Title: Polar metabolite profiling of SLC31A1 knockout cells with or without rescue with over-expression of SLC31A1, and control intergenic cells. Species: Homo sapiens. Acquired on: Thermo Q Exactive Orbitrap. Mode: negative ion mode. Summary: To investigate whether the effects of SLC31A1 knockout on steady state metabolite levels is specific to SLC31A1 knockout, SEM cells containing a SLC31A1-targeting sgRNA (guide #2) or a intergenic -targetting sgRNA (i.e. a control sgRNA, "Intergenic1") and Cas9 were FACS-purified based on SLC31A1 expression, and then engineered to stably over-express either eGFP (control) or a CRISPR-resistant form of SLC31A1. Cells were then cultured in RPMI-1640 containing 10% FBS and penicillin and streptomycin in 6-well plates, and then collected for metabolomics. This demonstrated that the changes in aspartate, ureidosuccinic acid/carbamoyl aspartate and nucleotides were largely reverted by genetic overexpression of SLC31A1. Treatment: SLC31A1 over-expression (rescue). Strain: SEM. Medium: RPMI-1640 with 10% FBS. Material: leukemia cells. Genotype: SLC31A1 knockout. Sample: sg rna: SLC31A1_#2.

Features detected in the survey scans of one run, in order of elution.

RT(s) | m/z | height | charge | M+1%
733 | 231.015 | 1.1e6 | 1 | 9
733 | 193.035 | 8.3e5 | - | -
733 | 138.971 | 5.7e5 | - | -
733 | 302.967 | 3.9e5 | - | -
733 | 174.937 | 3.2e5 | - | -
733 | 191.010 | 3.1e5 | - | -
733 | 197.886 | 3.1e5 | - | -
734 | 252.915 | 5.3e5 | - | -
734 | 345.927 | 4.7e5 | - | -
734 | 118.942 | 4.7e5 | - | -
734 | 216.910 | 4.6e5 | - | -
734 | 98.956 | 4.3e5 | - | -
734 | 353.899 | 4.3e5 | - | -
734 | 170.993 | 3.8e5 | - | -
734 | 245.971 | 3.7e5 | - | -
734 | 341.000 | 3.7e5 | - | -
734 | 221.030 | 3.2e5 | - | -
736 | 76.970 | 2.8e6 | - | -
736 | 293.997 | 2.5e6 | - | -
736 | 85.030 | 1.4e6 | - | -
736 | 290.968 | 5.9e5 | - | -
736 | 117.997 | 4.2e5 | - | -
736 | 279.036 | 3.5e5 | - | -
736 | 217.016 | 3.3e5 | - | -
737 | 338.989 | 1.9e6 | 1 | 8
738 | 184.955 | 7.6e5 | - | -
738 | 186.004 | 7.3e5 | - | -
738 | 191.011 | 5.5e5 | - | -
738 | 212.989 | 3.5e5 | - | -
738 | 273.943 | 3.5e5 | - | -
739 | 135.030 | 3.5e6 | - | -
739 | 371.975 | 2.7e6 | - | -
739 | 450.949 | 1.1e6 | 1 | 21
739 | 87.009 | 1.0e6 | - | -
739 | 142.015 | 4.8e5 | - | -
741 | 449.952 | 3.1e5 | - | -
742 | 251.470 | 2.5e6 | 2 | 20
742 | 153.990 | 6.4e5 | - | -
742 | 175.025 | 4.1e5 | - | -
744 | 503.947 | 1.9e6 | 1 | 29
744 | 177.004 | 1.1e6 | - | -
744 | 280.978 | 6.7e5 | - | -
744 | 216.981 | 3.5e5 | - | -
744 | 260.475 | 3.1e5 | - | -
746 | 207.015 | 2.2e6 | - | -
746 | 205.035 | 7.1e5 | - | -
746 | 358.956 | 5.9e5 | - | -
746 | 252.468 | 5.1e5 | - | -
746 | 402.011 | 3.2e5 | 1 | 6
747 | 387.970 | 5.5e5 | - | -
747 | 116.929 | 3.3e6 | - | -
747 | 310.989 | 3.2e6 | 1 | 7
747 | 494.891 | 2.8e6 | 1 | 23
747 | 163.025 | 2.1e6 | - | -
747 | 105.019 | 2.1e6 | - | -
747 | 388.967 | 1.8e6 | 1 | 15
747 | 249.025 | 1.7e6 | 1 | 9
747 | 309.992 | 7.5e5 | - | -
747 | 521.958 | 6.9e5 | 1 | 21
747 | 137.036 | 4.5e5 | - | -
747 | 295.885 | 3.7e5 | - | -
747 | 233.030 | 3.1e5 | - | -
748 | 604.071 | 5.7e5 | 1 | 13
749 | 96.978 | 1.2e6 | - | -
749 | 248.041 | 5.9e5 | - | -
749 | 232.925 | 3.6e5 | - | -
751 | 153.990 | 8.4e5 | - | -
751 | 197.994 | 4.0e5 | - | -
751 | 113.025 | 3.4e5 | - | -
752 | 337.042 | 1.9e6 | 1 | 16
752 | 116.983 | 3.0e6 | 1 | 5
752 | 790.939 | 1.2e6 | 1 | 38
752 | 215.020 | 1.1e6 | - | -
752 | 192.911 | 9.0e5 | - | -
754 | 197.977 | 1.0e6 | - | -
754 | 270.889 | 5.5e5 | - | -
754 | 197.974 | 3.7e5 | - | -
755 | 304.079 | 9.0e5 | 1 | 12
755 | 76.970 | 3.0e6 | - | -
755 | 195.906 | 2.6e6 | - | -
755 | 274.881 | 8.9e5 | - | -
755 | 166.054 | 4.4e5 | - | -
755 | 98.967 | 3.2e5 | - | -
755 | 201.004 | 3.2e5 | - | -
757 | 96.978 | 1.4e6 | - | -
757 | 350.861 | 1.3e6 | 1 | 29
757 | 108.000 | 1.2e6 | - | -
757 | 307.031 | 3.2e5 | - | -
759 | 273.883 | 2.0e6 | - | -
759 | 153.990 | 9.6e5 | - | -
760 | 116.983 | 3.9e6 | - | -
762 | 197.978 | 1.3e6 | - | -
762 | 197.996 | 1.2e6 | - | -
762 | 459.907 | 7.4e5 | - | -
762 | 196.903 | 7.0e5 | - | -
763 | 95.980 | 2.1e6 | - | -
763 | 183.005 | 5.9e5 | - | -
763 | 96.985 | 4.4e5 | - | -
763 | 168.984 | 3.4e5 | - | -
763 | 139.015 | 3.2e5 | - | -
